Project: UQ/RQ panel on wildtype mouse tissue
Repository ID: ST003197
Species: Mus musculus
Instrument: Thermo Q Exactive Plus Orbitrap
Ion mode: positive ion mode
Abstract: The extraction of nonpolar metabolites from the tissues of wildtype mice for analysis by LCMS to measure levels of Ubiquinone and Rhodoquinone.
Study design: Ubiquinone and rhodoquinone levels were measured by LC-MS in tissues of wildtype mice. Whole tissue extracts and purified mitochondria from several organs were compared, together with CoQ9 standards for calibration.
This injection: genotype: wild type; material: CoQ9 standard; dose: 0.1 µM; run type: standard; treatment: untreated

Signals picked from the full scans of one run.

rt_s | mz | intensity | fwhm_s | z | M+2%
535 | 657.5 | 1.4e4 | 1 | - | -
535 | 619.5 | 1.2e4 | 1 | - | -
535 | 844.7 | 1.0e4 | 8 | - | -
535 | 634.5 | 3.9e4 | 50 | - | -
535 | 668.6 | 3.1e4 | 1 | - | -
535 | 645.5 | 1.2e4 | 1 | - | -
535 | 667.6 | 8.5e3 | 2 | - | -
535 | 646.8 | 1.4e4 | 1 | - | -
535 | 790.6 | 1.1e4 | 6 | - | -
535 | 696.6 | 2.1e4 | 1 | 1 | -
536 | 943.7 | 1.8e4 | 1 | - | -
536 | 857.7 | 2.3e4 | 1 | - | -
536 | 662.7 | 1.3e4 | 5 | - | -
536 | 682.8 | 1.0e4 | 1 | - | -
536 | 698.8 | 1.0e4 | 3 | - | -
536 | 820.6 | 8.8e3 | 1 | - | -
536 | 613.6 | 2.9e4 | 3 | - | -
536 | 641.4 | 1.6e4 | 4 | - | -
536 | 642.5 | 1.4e4 | 2 | - | -
536 | 771.6 | 1.3e4 | 3 | - | -
536 | 714.7 | 1.1e4 | 2 | 1 | -
536 | 667.4 | 9.1e3 | 3 | - | -
536 | 639.6 | 1.0e4 | 4 | - | -
536 | 757.6 | 1.3e4 | 2 | - | -
536 | 697.6 | 1.2e4 | 1 | - | -
536 | 611.6 | 1.2e4 | 8 | - | -
536 | 772.6 | 1.0e4 | 3 | - | -
536 | 907.3 | 8.2e3 | 6 | - | -
537 | 646.8 | 1.5e4 | 2 | - | -
537 | 888.7 | 1.2e4 | 3 | - | -
537 | 697.6 | 1.1e4 | 1 | - | -
537 | 657.5 | 1.5e4 | 2 | - | -
537 | 659.5 | 1.4e4 | 2 | - | -
537 | 877.7 | 1.2e4 | 2 | - | -
537 | 698.8 | 1.1e4 | 2 | - | -
537 | 943.7 | 2.5e4 | 10 | - | -
537 | 610.6 | 2.2e4 | 4 | - | -
537 | 771.6 | 1.2e4 | 1 | - | -
537 | 789.9 | 1.1e4 | 13 | - | -
537 | 964.7 | 1.0e4 | 12 | - | -
537 | 833.6 | 9.7e3 | 6 | - | -
537 | 696.7 | 2.4e4 | 2 | - | -
537 | 658.5 | 1.9e4 | 14 | - | -
537 | 862.6 | 8.3e3 | 7 | - | -
538 | 638.6 | 1.8e4 | 3 | - | -
538 | 656.5 | 1.1e4 | 3 | - | -
538 | 952.7 | 1.3e4 | 4 | - | -
538 | 697.6 | 1.2e4 | 1 | - | -
538 | 694.5 | 9.7e3 | 5 | - | -
538 | 610.6 | 2.1e4 | 2 | - | -
538 | 877.7 | 1.5e4 | 1 | - | -
538 | 757.6 | 1.1e4 | 1 | - | -
538 | 771.6 | 1.0e4 | 1 | - | -
538 | 682.8 | 9.2e3 | 1 | - | -
538 | 627.5 | 8.8e3 | 7 | - | -
538 | 607.4 | 8.6e3 | 2 | - | -
538 | 817.6 | 8.5e3 | 1 | - | -
538 | 782.6 | 8.3e3 | 19 | - | -
538 | 840.7 | 1.6e4 | 5 | - | -
538 | 825.6 | 1.6e4 | 5 | - | -
538 | 646.8 | 1.3e4 | 1 | - | -
538 | 659.5 | 1.3e4 | 1 | - | -
538 | 853.7 | 1.2e4 | 6 | - | -
538 | 662.7 | 1.1e4 | 2 | - | -
538 | 653.5 | 9.2e3 | 3 | - | -
538 | 975.8 | 8.2e3 | 2 | - | -
538 | 807.6 | 9.5e3 | 10 | - | -
538 | 798.6 | 9.5e3 | 8 | - | -
538 | 701.5 | 9.1e3 | 17 | - | -
538 | 606.4 | 8.5e3 | 7 | - | -
539 | 696.6 | 2.4e4 | 2 | 1 | -
539 | 639.6 | 9.5e3 | 1 | - | -
539 | 668.6 | 2.7e4 | 2 | - | -
539 | 628.5 | 2.4e4 | 5 | - | -
539 | 646.8 | 1.6e4 | 1 | 1 | -
539 | 661.5 | 1.3e4 | 6 | 1 | -
539 | 700.6 | 8.6e3 | 5 | - | -
539 | 857.7 | 2.6e4 | 6 | - | -
539 | 614.8 | 1.4e4 | 7 | - | -
539 | 714.7 | 1.4e4 | 3 | 1 | -
539 | 605.5 | 1.3e4 | 2 | - | -
539 | 659.5 | 1.3e4 | 1 | - | -
539 | 698.8 | 1.2e4 | 2 | - | -
539 | 970.7 | 1.0e4 | 4 | - | -
539 | 757.6 | 9.7e3 | 1 | - | -
539 | 831.6 | 9.4e3 | 4 | - | -
539 | 822.6 | 8.4e3 | 2 | - | -
539 | 794.6 | 8.4e3 | 3 | - | -
539 | 666.8 | 8.3e3 | 22 | - | -
539 | 656.5 | 9.2e3 | 1 | - | -
539 | 888.7 | 1.3e4 | 5 | - | -
539 | 957.7 | 1.3e4 | 1 | - | -
539 | 697.6 | 1.2e4 | 1 | - | -
539 | 682.8 | 1.0e4 | 2 | - | -
539 | 850.7 | 1.0e4 | 8 | - | -
540 | 829.6 | 1.5e4 | 5 | - | -
540 | 771.6 | 1.4e4 | 3 | - | -
540 | 757.5 | 1.1e4 | 3 | - | -
540 | 781.6 | 1.3e4 | 2 | - | -
540 | 743.5 | 8.6e3 | 2 | - | -
540 | 613.6 | 2.6e4 | 1 | - | -
540 | 840.7 | 1.5e4 | 6 | - | -
540 | 698.8 | 1.0e4 | 1 | - | -
540 | 610.6 | 2.2e4 | 1 | - | -
540 | 703.5 | 1.3e4 | 2 | - | -
540 | 639.6 | 1.0e4 | 1 | - | -
540 | 657.5 | 1.6e4 | 2 | - | -
540 | 744.6 | 1.4e4 | 6 | - | -
540 | 874.8 | 8.6e3 | 2 | - | -
540 | 684.4 | 8.6e3 | 4 | - | -
541 | 662.7 | 8.4e3 | 2 | - | -
541 | 818.6 | 8.4e3 | 2 | - | -
541 | 643.5 | 8.2e3 | 5 | - | -
541 | 738.5 | 1.0e4 | 10 | - | -
541 | 843.7 | 1.5e4 | 3 | - | -
541 | 641.4 | 1.4e4 | 6 | - | -
541 | 657.5 | 1.4e4 | 1 | - | -
541 | 829.6 | 1.4e4 | 1 | - | -
541 | 656.5 | 1.1e4 | 1 | - | -
541 | 971.7 | 1.0e4 | 7 | - | -
541 | 698.8 | 9.1e3 | 1 | - | -
541 | 696.6 | 2.1e4 | 1 | - | -
541 | 610.6 | 2.1e4 | 1 | - | -
542 | 668.6 | 2.9e4 | 1 | - | -
542 | 642.5 | 1.8e4 | 9 | - | -
542 | 639.6 | 9.3e3 | 2 | - | -
542 | 684.4 | 8.2e3 | 2 | - | -
542 | 696.6 | 2.3e4 | 1 | - | -
542 | 662.7 | 1.3e4 | 2 | - | -
542 | 970.7 | 1.1e4 | 17 | - | -
542 | 656.5 | 9.8e3 | 1 | - | -
542 | 613.6 | 2.7e4 | 2 | - | -
542 | 610.6 | 2.3e4 | 1 | - | -
542 | 773.6 | 1.7e4 | 2 | - | -
542 | 657.5 | 1.3e4 | 1 | - | -
542 | 714.7 | 1.1e4 | 2 | - | -
542 | 820.6 | 8.2e3 | 3 | - | -
542 | 743.5 | 8.8e3 | 1 | - | -
542 | 780.6 | 9.5e3 | 6 | - | -
543 | 771.6 | 1.1e4 | 2 | - | -
543 | 659.5 | 1.3e4 | 2 | - | -
543 | 844.7 | 9.4e3 | 4 | - | -
543 | 729.4 | 9.0e3 | 17 | - | -
543 | 805.6 | 8.3e3 | 1 | - | -
543 | 696.6 | 2.2e4 | 1 | 1 | -
543 | 610.6 | 2.0e4 | 2 | - | -
543 | 641.4 | 1.6e4 | 4 | - | -
543 | 815.6 | 1.3e4 | 3 | - | -
543 | 829.6 | 1.3e4 | 1 | - | -
543 | 730.6 | 1.4e4 | 2 | - | -
543 | 757.6 | 1.3e4 | 2 | - | -
543 | 731.5 | 1.3e4 | 5 | - | -
543 | 661.5 | 1.1e4 | 1 | - | -
543 | 878.7 | 1.1e4 | 3 | - | -
543 | 618.6 | 9.0e3 | 4 | - | -
543 | 960.7 | 8.3e3 | 1 | - | -
543 | 668.6 | 2.8e4 | 2 | - | -
543 | 788.9 | 1.5e4 | 69 | - | -
544 | 628.5 | 2.1e4 | 1 | - | -
544 | 646.7 | 1.2e4 | 1 | - | -
544 | 717.5 | 9.7e3 | 2 | - | -
544 | 610.6 | 2.1e4 | 2 | 1 | -
544 | 864.7 | 1.4e4 | 2 | - | -
544 | 753.5 | 1.3e4 | 31 | - | -
544 | 771.6 | 1.0e4 | 3 | - | -
544 | 857.7 | 2.5e4 | 2 | - | -
544 | 638.6 | 1.9e4 | 3 | 1 | -
544 | 888.7 | 1.4e4 | 9 | - | -
544 | 946.7 | 1.4e4 | 1 | - | -
544 | 829.6 | 1.4e4 | 1 | - | -
544 | 846.6 | 1.0e4 | 3 | - | -
544 | 817.6 | 9.3e3 | 3 | - | -
544 | 648.8 | 8.3e3 | 3 | - | -
544 | 975.7 | 8.2e3 | 3 | - | -
544 | 773.6 | 1.7e4 | 6 | - | -
544 | 657.5 | 1.5e4 | 2 | - | -
544 | 877.7 | 1.3e4 | 2 | - | -
544 | 659.5 | 1.3e4 | 2 | - | -
544 | 714.7 | 1.2e4 | 3 | - | -
544 | 707.5 | 1.2e4 | 3 | - | -
544 | 833.4 | 1.2e4 | 5 | 1 | -
544 | 697.6 | 1.0e4 | 1 | - | -
544 | 682.8 | 9.0e3 | 2 | - | -
544 | 969.7 | 1.3e4 | 15 | - | -
544 | 782.7 | 1.2e4 | 2 | - | -
544 | 662.7 | 1.1e4 | 2 | - | -
544 | 794.6 | 8.9e3 | 1 | - | -
544 | 874.8 | 8.4e3 | 1 | 1 | -
544 | 815.6 | 1.1e4 | 2 | - | -
544 | 899.7 | 2.2e4 | 2 | - | -
544 | 757.5 | 1.3e4 | 3 | - | -
544 | 656.5 | 9.8e3 | 1 | - | -
544 | 661.5 | 9.8e3 | 2 | - | -
545 | 638.6 | 1.6e4 | 1 | - | -
545 | 831.6 | 8.6e3 | 5 | - | -
545 | 696.6 | 2.3e4 | 2 | - | -
545 | 657.5 | 1.6e4 | 1 | - | -
545 | 900.8 | 8.6e3 | 2 | - | -
545 | 822.6 | 8.5e3 | 6 | - | -
545 | 698.8 | 1.4e4 | 4 | - | -
545 | 860.7 | 1.0e4 | 2 | - | -
545 | 662.7 | 9.4e3 | 2 | - | -
545 | 682.8 | 8.8e3 | 1 | - | -
545 | 605.6 | 8.6e3 | 2 | - | -
545 | 638.6 | 1.9e4 | 2 | - | -
545 | 697.6 | 1.1e4 | 1 | - | -
546 | 771.6 | 1.2e4 | 2 | - | -
546 | 829.6 | 9.6e3 | 1 | - | -
546 | 698.7 | 1.1e4 | 1 | - | -
546 | 668.6 | 3.0e4 | 1 | - | -
546 | 724.5 | 9.2e3 | 4 | - | -
546 | 818.6 | 8.1e3 | 2 | - | -
546 | 610.6 | 1.9e4 | 1 | - | -
546 | 646.8 | 1.5e4 | 2 | - | -
546 | 661.5 | 1.1e4 | 3 | - | -
546 | 684.4 | 9.8e3 | 7 | - | -
546 | 639.6 | 9.1e3 | 2 | - | -
546 | 833.6 | 8.3e3 | 1 | - | -
546 | 613.6 | 3.0e4 | 2 | - | -
546 | 857.7 | 1.8e4 | 1 | - | -
546 | 657.5 | 1.4e4 | 2 | - | -
546 | 611.6 | 1.1e4 | 6 | - | -
546 | 829.6 | 1.1e4 | 2 | - | -
546 | 790.6 | 9.3e3 | 5 | - | -
547 | 696.6 | 2.5e4 | 1 | 1 | -
547 | 682.8 | 9.6e3 | 1 | - | -
547 | 831.6 | 8.9e3 | 2 | - | -
547 | 817.6 | 8.1e3 | 2 | - | -
547 | 668.6 | 2.8e4 | 2 | - | -
547 | 943.7 | 2.3e4 | 3 | - | -
547 | 857.7 | 2.2e4 | 1 | - | -
547 | 807.6 | 8.5e3 | 7 | - | -
547 | 628.5 | 2.1e4 | 2 | - | -
547 | 662.7 | 1.0e4 | 2 | - | -
547 | 601.5 | 9.2e3 | 1 | 1 | -
547 | 706.5 | 9.4e3 | 14 | - | -
548 | 696.7 | 2.5e4 | 3 | - | -
548 | 645.5 | 1.3e4 | 1 | - | -
548 | 638.6 | 1.8e4 | 2 | 1 | -
548 | 794.6 | 9.0e3 | 3 | - | -
548 | 764.6 | 8.8e3 | 3 | - | -
548 | 698.7 | 1.2e4 | 3 | - | -
548 | 829.6 | 1.1e4 | 2 | - | -
548 | 704.5 | 9.7e3 | 9 | - | -
548 | 750.8 | 8.8e3 | 7 | - | -
548 | 714.7 | 1.4e4 | 3 | - | -
548 | 682.8 | 9.2e3 | 1 | - | -
548 | 874.8 | 8.5e3 | 2 | - | -
548 | 757.6 | 1.3e4 | 3 | - | -
548 | 771.6 | 1.1e4 | 1 | - | -
548 | 697.6 | 1.1e4 | 2 | - | -
549 | 635.5 | 2.1e4 | 11 | 1 | -
549 | 610.7 | 1.8e4 | 1 | - | -
549 | 741.6 | 8.1e3 | 1 | - | -
549 | 657.5 | 1.7e4 | 2 | - | -
549 | 771.6 | 1.1e4 | 3 | - | -
549 | 661.5 | 9.6e3 | 2 | - | -
549 | 604.6 | 2.1e4 | 0 | - | -
549 | 796.5 | 1.3e4 | 10 | - | -
549 | 964.7 | 1.2e4 | 8 | - | -
549 | 782.7 | 9.9e3 | 2 | - | -
549 | 852.7 | 9.2e3 | 7 | - | -
549 | 668.6 | 2.8e4 | 1 | - | -
549 | 605.4 | 1.9e4 | 5 | - | -
549 | 780.6 | 9.6e3 | 3 | - | -
549 | 949.7 | 2.7e4 | 24 | 1 | -
549 | 783.6 | 2.2e4 | 4 | 1 | -
549 | 943.7 | 2.1e4 | 1 | - | -
549 | 773.6 | 2.1e4 | 1 | - | -
549 | 645.5 | 1.9e4 | 5 | - | -
549 | 629.5 | 1.8e4 | 24 | - | -
549 | 642.5 | 1.7e4 | 8 | - | -
549 | 698.8 | 1.6e4 | 3 | - | -
549 | 877.6 | 1.5e4 | 2 | - | -
549 | 601.5 | 1.2e4 | 5 | - | -
549 | 682.8 | 1.2e4 | 2 | - | -
549 | 807.6 | 1.1e4 | 2 | - | -
549 | 829.6 | 1.1e4 | 1 | - | -
549 | 689.5 | 1.1e4 | 6 | - | -
549 | 833.6 | 1.1e4 | 5 | - | -
549 | 873.7 | 9.9e3 | 2 | - | -
549 | 618.6 | 9.4e3 | 3 | - | -
549 | 848.6 | 9.4e3 | 3 | - | -
549 | 729.4 | 9.3e3 | 3 | - | -
549 | 887.7 | 3.4e4 | 39 | 1 | -
549 | 857.7 | 2.5e4 | 4 | 1 | -
549 | 799.6 | 2.3e4 | 19 | - | -
549 | 610.6 | 2.2e4 | 1 | - | -
549 | 630.8 | 2.1e4 | 5 | - | -
549 | 638.6 | 2.0e4 | 2 | 1 | -
549 | 963.7 | 1.7e4 | 14 | - | -
549 | 646.8 | 1.7e4 | 2 | - | -
549 | 901.7 | 1.6e4 | 28 | - | -
549 | 659.5 | 1.5e4 | 7 | - | -
549 | 674.5 | 1.3e4 | 1 | - | -
549 | 975.8 | 1.1e4 | 3 | - | -
549 | 763.5 | 9.9e3 | 6 | - | -
549 | 694.5 | 8.6e3 | 11 | - | -
549 | 860.7 | 8.4e3 | 1 | - | -
549 | 668.6 | 3.0e4 | 3 | - | -
549 | 657.5 | 1.5e4 | 2 | - | -
549 | 661.5 | 1.4e4 | 1 | - | -
549 | 758.6 | 1.2e4 | 2 | - | -
549 | 656.5 | 9.6e3 | 2 | - | -
550 | 641.4 | 1.7e4 | 4 | - | -
550 | 628.5 | 2.3e4 | 3 | - | -
550 | 757.6 | 1.3e4 | 2 | - | -
550 | 829.6 | 1.3e4 | 7 | - | -
550 | 772.6 | 1.0e4 | 8 | - | -
550 | 956.7 | 8.3e3 | 2 | - | -
550 | 815.6 | 1.2e4 | 2 | - | -
550 | 850.7 | 8.5e3 | 4 | - | -
550 | 610.2 | 8.5e3 | 2 | - | -
551 | 613.6 | 3.1e4 | 1 | - | -
551 | 646.7 | 1.7e4 | 1 | 1 | -
551 | 961.7 | 1.5e4 | 8 | - | -
551 | 888.7 | 1.5e4 | 5 | - | -
551 | 971.7 | 1.2e4 | 8 | - | -
551 | 878.7 | 1.1e4 | 2 | - | -
551 | 934.9 | 1.1e4 | 17 | - | -
551 | 656.5 | 9.9e3 | 2 | - | -
551 | 873.7 | 8.8e3 | 5 | - | -
551 | 843.7 | 1.3e4 | 3 | - | -
551 | 745.6 | 1.1e4 | 3 | - | -
551 | 692.5 | 8.4e3 | 3 | - | -
551 | 899.7 | 2.9e4 | 39 | - | -
551 | 696.7 | 2.2e4 | 3 | - | -
551 | 657.5 | 1.9e4 | 1 | - | -
551 | 968.7 | 1.1e4 | 3 | - | -
551 | 652.5 | 9.2e3 | 8 | - | -
551 | 684.4 | 8.9e3 | 2 | - | -
551 | 628.5 | 2.4e4 | 2 | - | -
551 | 877.7 | 1.3e4 | 6 | - | -
551 | 855.6 | 2.4e4 | 39 | - | -
551 | 698.8 | 1.2e4 | 3 | - | -
552 | 613.6 | 3.0e4 | 1 | 1 | -
552 | 646.8 | 1.8e4 | 2 | - | -
552 | 859.7 | 1.6e4 | 5 | - | -
552 | 682.8 | 9.7e3 | 1 | - | -
552 | 757.6 | 1.3e4 | 1 | - | -
552 | 631.6 | 1.3e4 | 9 | - | -
552 | 843.7 | 1.3e4 | 2 | - | -
552 | 743.5 | 8.8e3 | 2 | - | -
552 | 798.6 | 1.0e4 | 14 | - | -
552 | 697.6 | 1.0e4 | 2 | - | -
552 | 703.4 | 1.7e4 | 1 | - | -
552 | 641.5 | 1.1e4 | 1 | - | -
552 | 656.5 | 9.9e3 | 1 | - | -
552 | 714.7 | 1.2e4 | 3 | - | -
552 | 840.7 | 9.9e3 | 1 | - | -
552 | 618.6 | 8.4e3 | 3 | 1 | -
553 | 857.7 | 2.3e4 | 2 | - | -
553 | 672.5 | 1.8e4 | 19 | - | -
553 | 638.6 | 1.8e4 | 2 | - | -
553 | 771.6 | 1.4e4 | 4 | - | -
553 | 700.5 | 9.2e3 | 3 | - | -
553 | 703.5 | 8.2e3 | 1 | - | -
553 | 628.5 | 2.0e4 | 2 | - | -
553 | 659.5 | 1.2e4 | 1 | - | -
553 | 874.8 | 8.6e3 | 3 | - | -
553 | 704.5 | 1.0e4 | 6 | - | -
553 | 645.5 | 9.6e3 | 1 | - | -
553 | 782.7 | 9.4e3 | 10 | - | -
553 | 741.6 | 1.0e4 | 3 | - | -
553 | 853.7 | 9.4e3 | 2 | - | -
553 | 875.7 | 8.8e3 | 3 | - | -
553 | 852.7 | 8.2e3 | 1 | - | -
553 | 638.6 | 2.0e4 | 2 | - | -
553 | 646.8 | 1.6e4 | 2 | - | -
554 | 613.6 | 2.8e4 | 1 | - | -
554 | 610.7 | 2.2e4 | 1 | - | -
554 | 815.6 | 1.4e4 | 4 | - | -
554 | 757.6 | 1.3e4 | 2 | - | -
554 | 659.5 | 1.2e4 | 3 | - | -
554 | 880.8 | 9.3e3 | 1 | - | -
554 | 817.6 | 8.6e3 | 2 | - | -
554 | 797.6 | 1.8e4 | 11 | - | -
554 | 853.6 | 1.5e4 | 4 | - | -
554 | 682.8 | 1.2e4 | 2 | - | -
554 | 697.6 | 1.1e4 | 3 | - | -
554 | 828.6 | 1.0e4 | 6 | - | -
554 | 656.5 | 9.8e3 | 2 | - | -
554 | 618.6 | 9.6e3 | 2 | - | -
554 | 643.5 | 9.2e3 | 8 | - | -
554 | 639.6 | 8.7e3 | 3 | - | -
554 | 754.5 | 8.2e3 | 2 | - | -
554 | 773.6 | 2.0e4 | 13 | - | -
554 | 843.7 | 1.4e4 | 3 | - | -
554 | 779.6 | 1.1e4 | 6 | - | -
554 | 771.6 | 1.0e4 | 2 | - | -
554 | 684.4 | 8.8e3 | 5 | - | -
554 | 790.6 | 8.5e3 | 2 | - | -
554 | 823.6 | 1.3e4 | 2 | - | -
555 | 857.7 | 2.3e4 | 2 | - | -
555 | 696.6 | 2.1e4 | 1 | - | -
555 | 943.7 | 2.4e4 | 5 | - | -
555 | 698.8 | 1.3e4 | 2 | - | -
555 | 757.5 | 9.4e3 | 2 | - | -
555 | 628.5 | 2.2e4 | 2 | - | -
555 | 696.6 | 2.2e4 | 3 | - | -
